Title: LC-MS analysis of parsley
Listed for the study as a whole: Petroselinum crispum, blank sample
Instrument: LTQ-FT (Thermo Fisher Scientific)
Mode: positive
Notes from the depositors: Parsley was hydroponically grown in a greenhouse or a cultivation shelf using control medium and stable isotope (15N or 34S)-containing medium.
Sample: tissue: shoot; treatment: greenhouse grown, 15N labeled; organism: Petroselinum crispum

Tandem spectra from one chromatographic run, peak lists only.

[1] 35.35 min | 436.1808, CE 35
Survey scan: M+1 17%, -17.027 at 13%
191.0759 12
221.0338 15
254.2745 9
261.0214 14
273.1412 17
274.0305 13
275.1841 100
305.9418 14
347.8231 10
392.2910 47
408.8400 9
417.3414 27
418.2291 69
419.1681 20

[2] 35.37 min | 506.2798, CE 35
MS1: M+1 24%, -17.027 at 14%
253.1065 5
327.1595 100

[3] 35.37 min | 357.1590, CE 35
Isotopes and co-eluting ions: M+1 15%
219.0896 2
251.1523 25
268.9855 100
295.0806 3
339.0796 10

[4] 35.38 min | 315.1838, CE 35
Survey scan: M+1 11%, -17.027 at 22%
271.1424 3
297.0553 22
298.1933 100
300.1425 3

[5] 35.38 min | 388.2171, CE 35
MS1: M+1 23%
209.1053 2
335.0590 3
371.1228 100

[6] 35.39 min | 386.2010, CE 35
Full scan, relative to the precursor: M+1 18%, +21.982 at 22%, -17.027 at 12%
194.2386 9
206.1173 10
222.9965 32
224.1096 76
264.2281 9
266.1372 11
281.1951 13
314.3492 14
340.3741 45
341.1429 12
364.0736 22
368.2144 100
374.1133 17
377.4229 30

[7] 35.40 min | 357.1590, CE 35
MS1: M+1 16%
219.1248 2
251.1395 23
269.0391 100
295.2113 2
339.2373 7

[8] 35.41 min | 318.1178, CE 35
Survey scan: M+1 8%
138.9868 31
156.0890 7
180.0598 2
261.2056 100

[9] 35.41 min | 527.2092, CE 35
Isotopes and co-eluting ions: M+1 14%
217.0552 14
279.2095 22
351.2269 27
364.6711 9
365.2919 99
397.2181 22
407.1929 9
455.3586 14
457.1089 8
473.1894 14
483.4492 12
485.7128 8
491.2663 19
509.3001 100

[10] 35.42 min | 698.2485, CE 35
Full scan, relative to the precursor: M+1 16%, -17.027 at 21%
338.3824 22
339.1260 34
474.4788 14
509.2298 16
519.4833 14
578.1472 36
588.8155 16
594.6732 23
610.3036 23
643.8228 40
644.9757 14
654.3071 25
679.6066 16
680.2446 100

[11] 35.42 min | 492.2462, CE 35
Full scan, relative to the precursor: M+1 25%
272.1811 4
277.0025 56
295.1859 74
329.9766 9
404.1862 7
405.8076 10
438.4195 55
439.0276 100
448.3330 7
456.4108 54
457.1438 89
462.0983 5
474.1225 27
475.2738 4

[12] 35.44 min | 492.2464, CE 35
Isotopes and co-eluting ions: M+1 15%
277.1444 70
295.0801 80
306.9789 2
329.6735 2
362.2897 5
374.9086 2
438.1317 13
438.8858 94
442.2419 3
448.3325 2
456.2157 19
457.0736 100
473.7058 15
474.4155 12

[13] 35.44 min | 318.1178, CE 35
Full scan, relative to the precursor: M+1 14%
138.9832 40
156.1489 13
261.1646 100
299.9761 12
300.7191 19

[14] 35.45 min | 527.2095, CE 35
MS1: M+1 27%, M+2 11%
279.2736 6
347.3767 7
351.1081 9
361.2126 6
365.2245 100
405.2721 6
449.4886 9
450.9823 6
467.4060 7
473.3353 11
482.4528 12
491.0071 7
508.3062 7
509.2261 34

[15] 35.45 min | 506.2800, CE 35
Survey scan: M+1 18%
253.2194 3
254.1455 3
327.2867 74
328.1823 100
345.1063 4
489.2772 6

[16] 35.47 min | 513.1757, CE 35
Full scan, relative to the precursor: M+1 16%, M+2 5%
333.1456 3
349.1748 16
350.3004 32
351.3529 10
477.3704 5
495.1732 100

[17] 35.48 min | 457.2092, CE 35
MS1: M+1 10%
194.9527 14
234.7517 19
273.0760 14
287.1849 14
289.1408 100
317.1878 23
322.8912 14
334.9676 26
353.1478 21
385.2189 18
413.2506 59
421.3227 29
439.1446 65
448.4176 28

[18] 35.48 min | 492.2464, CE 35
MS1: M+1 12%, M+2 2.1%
242.9451 27
277.2511 18
278.0971 24
295.0385 18
296.0151 37
331.0766 20
345.1047 39
363.2378 41
439.0257 21
440.0902 67
453.3809 17
457.4835 100
458.1490 59
475.2282 86

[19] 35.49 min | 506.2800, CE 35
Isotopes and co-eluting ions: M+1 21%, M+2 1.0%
253.0978 5
254.1181 5
327.1486 57
328.1902 100
345.2309 2
489.1205 4

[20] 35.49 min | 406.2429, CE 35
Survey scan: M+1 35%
161.0501 9
231.1098 8
237.0842 8
244.0633 25
245.1651 23
299.1048 9
311.3408 11
345.9230 12
359.2969 13
360.3444 9
362.2895 49
378.9732 17
388.1192 100
399.3439 19

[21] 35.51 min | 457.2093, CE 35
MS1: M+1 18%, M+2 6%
205.1879 18
223.1017 13
277.0264 20
289.1589 56
295.1533 34
307.1263 11
316.9376 8
335.2418 13
336.3004 15
339.2390 15
371.3114 13
383.4481 21
413.1683 51
439.2080 100

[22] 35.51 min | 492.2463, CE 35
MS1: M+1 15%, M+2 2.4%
277.0071 14
278.1548 25
295.1859 12
296.0584 33
311.2104 4
327.1315 9
331.1740 5
345.2721 6
362.8522 3
439.0423 12
439.9442 78
456.7088 10
457.7882 100
475.1691 17

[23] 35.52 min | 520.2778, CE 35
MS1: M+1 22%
189.0047 30
277.0355 100
295.0396 57
327.1760 3
341.1540 3
421.0456 2
438.2935 9
439.0360 32
446.3118 2
456.8985 7
476.3135 7

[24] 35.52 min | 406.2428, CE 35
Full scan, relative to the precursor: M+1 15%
137.0904 18
226.1230 19
227.1127 19
245.2986 41
296.1635 16
303.2969 21
310.9938 69
335.9370 22
362.1845 100
373.1282 19
379.3166 16
388.2862 81
389.2329 30
396.8616 64

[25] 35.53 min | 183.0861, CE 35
68.8845 4
98.9979 3
110.9189 3
122.8973 2
128.8775 10
137.1080 2
141.9830 3
146.9937 55
155.0560 2
164.9216 100

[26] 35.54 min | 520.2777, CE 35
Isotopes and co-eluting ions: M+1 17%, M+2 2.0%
189.0737 31
277.0220 100
295.1172 58
438.2666 6
439.0075 29
456.8160 10
476.3535 5

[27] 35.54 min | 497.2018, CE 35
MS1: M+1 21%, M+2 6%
317.2086 8
335.1841 13
461.2018 21
479.2778 100
480.3514 7

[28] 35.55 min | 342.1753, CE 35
162.9330 4
279.0660 4
297.0887 100
324.1167 4
324.7992 5

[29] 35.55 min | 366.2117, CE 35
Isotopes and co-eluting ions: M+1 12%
169.0011 15
187.0542 23
203.1518 18
204.0985 21
295.0137 18
311.3839 14
313.1215 17
324.3185 15
331.1564 10
337.2006 11
338.4141 90
339.2784 12
348.3303 100
349.4203 20

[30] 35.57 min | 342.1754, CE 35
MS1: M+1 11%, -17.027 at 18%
162.8089 6
179.0241 2
279.1456 4
297.0314 100
323.7471 4
324.7715 9

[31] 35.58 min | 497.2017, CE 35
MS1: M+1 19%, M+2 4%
191.1503 2
317.1464 9
335.2537 13
461.2283 20
462.2865 2
479.2684 100
480.2875 9

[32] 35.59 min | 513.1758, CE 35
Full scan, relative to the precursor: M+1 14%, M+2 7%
351.4098 6
352.1494 3
438.0591 2
451.5408 3
477.1730 2
478.2199 8
495.2639 70
496.2272 100

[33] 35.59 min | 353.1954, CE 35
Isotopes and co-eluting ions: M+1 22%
119.1291 3
135.0735 3
173.1260 8
191.1039 100
209.1511 3
308.8344 2
335.2018 13

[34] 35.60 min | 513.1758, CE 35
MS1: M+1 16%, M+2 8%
351.2415 6
352.1793 3
478.1457 3
495.2008 28
496.2039 100
497.3693 5

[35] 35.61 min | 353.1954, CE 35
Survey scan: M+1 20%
130.9146 2
135.0320 2
173.1093 8
191.0565 100
297.1747 4
335.2466 9

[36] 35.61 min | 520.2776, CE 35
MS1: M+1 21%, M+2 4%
189.0288 20
190.0695 21
277.0355 54
277.9955 100
295.0479 33
296.0688 63
370.9978 2
439.1957 11
439.9310 45
457.4240 6
458.0815 9
475.0272 6
503.1791 3

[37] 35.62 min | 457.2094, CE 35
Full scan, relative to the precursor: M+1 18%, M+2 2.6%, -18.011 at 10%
146.9263 16
189.2141 17
264.3153 17
277.1853 17
278.0392 100
280.8974 17
295.0565 24
296.1552 34
326.1127 21
336.1408 28
425.9911 23
440.0244 83
441.2087 18
449.0753 16

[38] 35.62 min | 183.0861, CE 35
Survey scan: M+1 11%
68.9163 3
98.9629 2
110.9338 3
128.9574 10
137.0040 3
142.0093 3
146.9328 55
155.0826 2
164.9335 100

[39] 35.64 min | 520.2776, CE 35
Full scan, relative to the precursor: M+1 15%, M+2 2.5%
189.0136 22
189.9810 25
276.9946 56
278.1137 100
295.0598 31
296.1035 59
404.0122 2
438.9352 9
439.8752 49
456.9047 4
457.9218 12
475.0619 8
503.1651 2

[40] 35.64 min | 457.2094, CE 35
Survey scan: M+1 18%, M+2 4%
163.1964 7
190.1278 6
278.0052 35
295.0398 6
296.1172 17
323.1548 6
324.7163 7
326.1493 16
328.3487 10
372.1964 7
384.0875 8
412.2660 11
439.9729 100
442.3313 8

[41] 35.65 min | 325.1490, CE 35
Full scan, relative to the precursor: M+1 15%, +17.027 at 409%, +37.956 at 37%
212.2433 4
265.1147 2
268.1279 100
269.2583 64
293.0393 5
307.0770 16

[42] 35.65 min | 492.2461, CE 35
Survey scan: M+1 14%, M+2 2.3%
191.1593 4
275.2724 5
279.2524 14
295.2270 14
296.9315 63
346.2259 4
346.9330 4
363.4140 5
440.1146 24
440.9634 93
456.8265 7
458.2532 46
458.9916 100
476.3219 13

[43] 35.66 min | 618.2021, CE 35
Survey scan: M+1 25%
173.9347 28
235.1964 33
321.0762 32
356.1440 49
426.3610 46
446.4568 50
455.1434 77
494.0239 26
526.8531 24
551.4747 36
570.3268 27
582.4114 66
596.6387 42
600.3254 100

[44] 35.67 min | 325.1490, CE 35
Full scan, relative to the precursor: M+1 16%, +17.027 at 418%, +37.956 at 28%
163.0187 2
212.0749 3
213.1185 2
268.1404 100
269.1551 61
283.1911 2
289.0509 2
293.0544 5
297.1736 3
307.1552 16

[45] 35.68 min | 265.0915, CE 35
147.0126 19
151.0034 10
160.9520 10
175.1176 10
183.7923 11
205.0873 21
219.1798 24
221.0491 19
222.1563 15
229.1067 27
234.1415 20
237.0858 54
247.1008 100
249.2306 14

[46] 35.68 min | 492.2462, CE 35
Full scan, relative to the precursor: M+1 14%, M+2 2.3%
189.1869 5
277.2452 10
278.3120 15
279.1418 26
295.1880 8
296.1413 12
297.1431 32
439.1768 9
439.9393 12
440.9424 100
458.2572 50
458.8914 84
476.2566 13
477.1854 5

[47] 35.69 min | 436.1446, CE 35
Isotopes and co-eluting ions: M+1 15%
230.1355 18
275.2499 38
305.1955 28
314.2837 15
322.2448 15
363.4077 55
390.3371 27
391.3866 33
392.4231 21
399.3743 19
403.7662 23
412.7922 41
417.3716 100
418.0691 61

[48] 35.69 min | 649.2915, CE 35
287.3184 10
310.8838 16
454.9301 21
473.0610 27
481.1169 17
483.5779 12
487.0574 46
497.4409 10
506.0114 12
519.1299 19
567.2320 11
588.2980 9
605.3438 12
631.1797 100

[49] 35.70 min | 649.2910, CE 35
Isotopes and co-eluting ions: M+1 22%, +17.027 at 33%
338.9288 9
349.1245 13
447.4385 11
473.0950 38
487.2191 100
487.9575 8
505.6043 25
532.6612 15
568.7242 9
579.2564 10
605.0737 12
613.1735 11
630.8889 19
631.5192 36

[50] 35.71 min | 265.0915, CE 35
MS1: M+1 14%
109.0359 6
118.1311 7
177.1283 5
187.9324 5
191.1159 9
192.7962 13
203.2503 8
217.1043 12
219.1444 9
223.0707 14
228.9806 22
242.1048 8
246.1910 9
247.1519 100

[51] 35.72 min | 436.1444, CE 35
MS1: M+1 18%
173.0704 24
176.0764 34
187.9649 16
229.1471 19
259.3008 19
275.2307 52
323.1807 16
380.9126 19
392.3865 25
399.2917 45
417.3675 100
418.4894 23
421.3559 17
427.2010 15

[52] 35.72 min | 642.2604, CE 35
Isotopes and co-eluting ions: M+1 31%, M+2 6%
183.0990 8
319.1112 8
347.1379 14
348.2571 30
460.0302 11
479.1763 17
480.1244 12
481.2598 33
485.3655 9
509.3989 43
510.2281 100
565.5096 9
584.2366 12
624.3386 41

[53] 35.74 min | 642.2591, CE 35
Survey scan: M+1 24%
319.2796 27
347.3792 33
348.1666 20
407.2285 10
446.7919 13
480.0271 48
481.2776 31
509.1402 21
510.2119 100
552.0095 15
559.5052 15
566.1429 20
599.1472 12
624.1400 27

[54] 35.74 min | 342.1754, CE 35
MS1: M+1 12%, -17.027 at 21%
163.0956 8
163.8956 7
181.0325 13
252.1598 5
252.9503 8
283.1914 6
297.0834 19
298.2501 24
299.1821 5
307.2365 11
312.1789 6
314.2943 20
325.0141 100
325.9492 15

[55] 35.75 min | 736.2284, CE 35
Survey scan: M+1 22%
310.3339 25
379.7462 27
396.3184 24
452.1328 29
535.2706 25
553.0827 39
556.2607 73
560.4130 27
573.1636 100
574.2684 36
594.8666 22
603.4022 59
692.1167 53
718.1838 38

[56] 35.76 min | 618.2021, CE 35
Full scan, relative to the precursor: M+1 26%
193.1271 17
370.0502 17
386.0802 17
400.2627 22
442.4714 50
446.3873 40
455.9981 19
459.8527 24
468.0129 23
530.1833 24
590.1627 87
594.0644 48
600.1749 100
601.6263 28

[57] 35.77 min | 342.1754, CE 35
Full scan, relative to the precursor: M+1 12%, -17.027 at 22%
107.0475 4
152.9682 4
163.0145 9
163.9366 6
181.0298 23
185.0222 5
239.0078 6
243.1703 18
297.0335 19
298.2076 40
307.2612 7
311.1652 4
325.0210 100
325.8282 11

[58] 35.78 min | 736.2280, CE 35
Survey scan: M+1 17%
209.1129 19
338.2841 18
373.1326 19
407.1089 17
560.5563 16
573.3715 85
574.4093 27
585.0676 16
587.8886 20
603.5461 20
604.2579 15
649.6934 28
686.8869 21
718.2042 100

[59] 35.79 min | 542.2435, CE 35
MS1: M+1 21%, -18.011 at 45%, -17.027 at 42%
276.2030 3
345.0228 5
363.0571 5
453.1537 2
471.1783 21
488.4821 6
489.1669 47
506.3345 29
506.9827 100
523.9234 10
524.6924 14

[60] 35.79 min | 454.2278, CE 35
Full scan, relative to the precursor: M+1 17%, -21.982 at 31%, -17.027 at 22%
160.0567 32
171.1272 23
205.0092 45
275.0169 25
292.0828 39
323.0930 42
339.2457 28
369.4312 27
376.0988 40
382.8014 39
390.9444 23
418.5145 27
419.4485 29
436.3558 100

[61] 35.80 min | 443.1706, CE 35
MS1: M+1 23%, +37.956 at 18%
147.0147 32
163.0492 2
174.9677 2
177.0113 5
191.0074 9
195.2206 3
204.9357 3
234.9997 4
251.1206 18
279.0803 18
297.1447 100
365.1757 4
397.2329 4
425.2370 30

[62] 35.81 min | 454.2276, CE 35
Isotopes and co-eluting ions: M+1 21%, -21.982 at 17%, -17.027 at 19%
131.0250 12
175.0843 13
186.9382 17
256.2354 28
289.0246 18
299.9467 17
307.3837 23
322.2782 34
323.0333 22
376.3773 12
411.2211 30
436.1149 100
436.9474 27
445.5269 43

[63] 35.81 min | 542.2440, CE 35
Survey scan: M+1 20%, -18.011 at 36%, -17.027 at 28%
453.2336 3
470.7327 6
471.3957 12
489.2486 32
506.3173 22
507.0092 100
524.1567 12
524.8218 10

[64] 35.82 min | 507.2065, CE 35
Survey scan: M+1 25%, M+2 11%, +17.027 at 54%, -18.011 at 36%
182.8274 9
327.1313 67
328.0753 63
331.0881 9
345.2362 39
356.9297 9
377.0965 14
453.2299 9
457.4748 14
461.2116 7
471.1273 27
474.9569 10
489.2619 100
498.8601 9

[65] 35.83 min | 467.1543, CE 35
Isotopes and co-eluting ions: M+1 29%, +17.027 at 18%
190.9807 15
288.9948 18
301.1381 20
304.9455 87
314.7750 11
319.3269 10
335.2331 17
337.1353 14
341.2058 12
377.3959 17
401.3640 43
423.2796 21
431.1167 31
449.1269 100

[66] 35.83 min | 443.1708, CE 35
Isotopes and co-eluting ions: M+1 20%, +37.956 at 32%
147.0056 34
163.0883 3
175.0522 7
177.1701 5
190.9540 9
205.1010 5
209.0602 3
251.0938 21
278.9648 23
297.1486 100
311.1606 4
397.2968 5
399.1699 3
425.2126 47

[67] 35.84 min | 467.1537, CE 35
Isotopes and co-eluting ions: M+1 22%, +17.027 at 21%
206.9611 9
305.0915 60
317.3666 5
329.2613 9
335.2466 7
401.3462 16
403.3183 6
405.3509 13
414.2041 5
423.2242 18
429.6996 9
431.1760 26
449.2690 100
458.7308 6

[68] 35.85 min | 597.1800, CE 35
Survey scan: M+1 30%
435.4196 5
441.1206 9
447.1013 5
459.0078 86
465.1735 6
475.1968 4
476.9822 20
483.3044 11
512.9340 7
525.1613 51
542.9904 21
561.0943 100
578.3383 8
579.1011 42

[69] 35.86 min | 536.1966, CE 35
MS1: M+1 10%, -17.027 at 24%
254.1572 19
327.3514 50
328.3317 57
329.3039 51
335.7389 21
350.9677 21
363.2759 67
386.6935 100
418.3808 20
440.9647 20
492.1208 26
517.6201 22
518.4461 57
519.2469 23

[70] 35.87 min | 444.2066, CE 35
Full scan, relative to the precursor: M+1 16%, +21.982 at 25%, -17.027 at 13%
146.9972 19
147.9126 6
190.9341 5
205.0894 7
206.1416 14
250.9540 10
252.0816 10
280.2235 7
297.1047 29
298.0902 59
320.8238 59
338.7148 57
391.1743 4
426.1284 100

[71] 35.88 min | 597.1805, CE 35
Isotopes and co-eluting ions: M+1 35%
381.1645 2
435.2943 3
441.1466 4
447.0364 5
459.1043 100
465.0197 5
476.9579 19
483.0269 9
513.1454 8
525.1542 52
543.0407 21
561.0554 98
578.7045 27
579.3254 20

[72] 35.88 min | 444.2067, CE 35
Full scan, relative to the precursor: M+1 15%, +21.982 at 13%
146.9515 17
147.9975 11
162.9067 11
251.0715 8
279.0513 7
280.2198 6
297.2036 18
298.1821 57
320.7868 80
339.2016 26
398.0682 9
416.1394 6
426.1074 100
426.9797 12

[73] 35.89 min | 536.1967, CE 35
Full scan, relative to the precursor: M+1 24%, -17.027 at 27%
327.1288 50
328.2119 43
329.1765 68
345.0267 40
350.8112 13
356.1534 19
357.0703 12
361.2402 11
363.1804 37
373.4445 12
386.6712 100
394.4579 17
517.6280 24
518.4347 41

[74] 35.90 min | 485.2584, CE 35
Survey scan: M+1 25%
191.1512 3
305.0654 2
323.2039 9
335.1695 53
353.3480 2
401.2282 9
431.3050 8
436.3314 2
449.1389 7
467.3104 100
475.7552 2

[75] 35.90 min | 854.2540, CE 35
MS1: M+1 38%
435.1398 43
528.3986 50
530.2462 26
560.0099 24
656.2509 26
677.2195 54
706.4139 94
721.9943 100
746.2817 55
756.0607 31
766.9662 51
836.2198 24
837.1995 22

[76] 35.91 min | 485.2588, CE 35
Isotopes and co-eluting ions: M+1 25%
191.1987 2
236.8977 2
305.0606 4
323.2216 11
335.1588 62
336.1924 4
353.1316 3
397.3738 3
401.1610 7
431.1505 8
441.0633 2
449.2340 6
467.3279 100

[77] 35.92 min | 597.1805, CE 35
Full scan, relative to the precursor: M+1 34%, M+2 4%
181.1078 26
224.9221 12
243.0542 70
424.1192 9
442.1536 17
459.1580 38
460.1819 97
477.9632 42
525.5630 18
526.1912 56
544.0723 26
561.4868 30
562.2188 100
579.8955 54

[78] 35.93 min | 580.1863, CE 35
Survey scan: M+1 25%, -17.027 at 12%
228.9880 42
230.9432 26
247.1994 22
249.0923 11
302.9952 9
315.1459 18
333.0870 100
351.0622 40
369.1059 75
389.0057 37
404.1843 12
406.9651 51
424.3848 9
425.0832 15

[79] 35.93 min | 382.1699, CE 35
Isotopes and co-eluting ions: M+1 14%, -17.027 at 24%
212.8610 13
220.0116 16
248.9117 38
264.8121 16
314.0315 16
336.2622 22
337.3354 51
338.3249 36
341.2925 29
346.6826 24
350.0524 19
352.0377 15
364.4106 100
373.1300 35

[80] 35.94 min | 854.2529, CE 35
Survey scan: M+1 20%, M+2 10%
358.7261 44
375.0469 56
508.3025 34
526.9258 34
534.1196 16
636.5392 20
678.0622 60
691.3707 56
692.3189 28
694.3113 47
718.2444 16
722.4776 22
806.1513 48
836.3394 100

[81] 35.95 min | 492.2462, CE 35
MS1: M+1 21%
254.1956 10
276.9528 43
295.0875 52
330.1169 30
344.0493 18
361.2227 11
438.8560 100
446.0441 10
449.1119 9
456.2349 62
457.1464 86
474.1909 23
474.9793 27
483.5236 9

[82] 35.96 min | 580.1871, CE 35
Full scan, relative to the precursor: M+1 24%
229.0300 38
230.9677 26
247.1068 24
248.9115 16
315.0966 14
332.9867 100
351.1639 43
369.1954 74
389.0493 33
406.3191 13
407.0770 39
417.1025 13
424.4311 13
425.1204 11

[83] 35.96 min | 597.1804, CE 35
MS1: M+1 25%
181.0925 10
243.1315 45
418.2858 7
459.2330 16
460.2150 64
464.5152 7
477.9306 24
484.0003 12
520.7239 7
526.0055 52
544.1365 28
561.9890 100
579.6129 32
580.2969 23

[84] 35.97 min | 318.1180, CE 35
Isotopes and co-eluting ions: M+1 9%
138.9129 74
200.0582 13
257.2202 24
258.2010 49
264.7207 13
267.1484 14
282.0176 28
286.2722 11
298.1636 11
300.2322 100
301.0480 16
303.2928 28
305.3398 34
309.1649 23

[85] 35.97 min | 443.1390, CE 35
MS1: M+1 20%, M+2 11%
147.0169 6
205.0843 6
250.9900 4
279.1370 2
297.0800 16
310.0719 2
310.9919 4
383.2144 3
399.1318 2
425.1161 100

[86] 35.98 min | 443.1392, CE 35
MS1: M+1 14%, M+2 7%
146.9272 4
205.1550 7
251.0691 3
279.1360 6
296.9679 12
311.0826 4
345.2457 3
363.2130 3
399.3349 3
413.2760 2
425.2248 100

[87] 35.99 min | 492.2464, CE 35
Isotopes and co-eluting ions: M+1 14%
244.1467 19
277.2432 100
295.2153 65
328.9973 25
402.4422 20
438.2618 39
439.0586 57
455.8833 29
457.2581 34
469.9108 60
474.2260 38
475.3327 22
476.3053 27
484.0789 26

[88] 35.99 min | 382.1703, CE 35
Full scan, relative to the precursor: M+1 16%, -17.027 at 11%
205.2081 21
220.2209 22
249.9871 19
261.1852 33
269.1257 27
296.9387 18
322.2727 20
337.1540 23
341.0377 44
346.6560 32
350.0797 24
364.2061 100
365.2314 26
372.7766 38

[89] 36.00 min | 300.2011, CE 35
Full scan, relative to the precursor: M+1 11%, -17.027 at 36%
241.0970 12
242.2035 41
254.1694 7
281.9945 16
283.1863 100
286.0759 21

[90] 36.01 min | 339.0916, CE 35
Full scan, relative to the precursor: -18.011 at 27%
145.1232 5
170.9003 4
176.9728 46
219.0023 13
261.0686 14
275.1341 3
278.9854 4
291.0730 5
293.0763 5
295.2148 4
302.9311 7
311.1432 4
321.0172 100
321.7177 6

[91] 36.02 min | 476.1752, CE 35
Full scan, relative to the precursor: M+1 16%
147.0085 35
164.9979 32
188.9821 20
207.0479 30
243.1237 9
279.0240 65
297.0334 100
308.9477 42
325.7406 20
327.2300 83
436.4675 7
441.3506 9
458.3310 24
459.1073 16
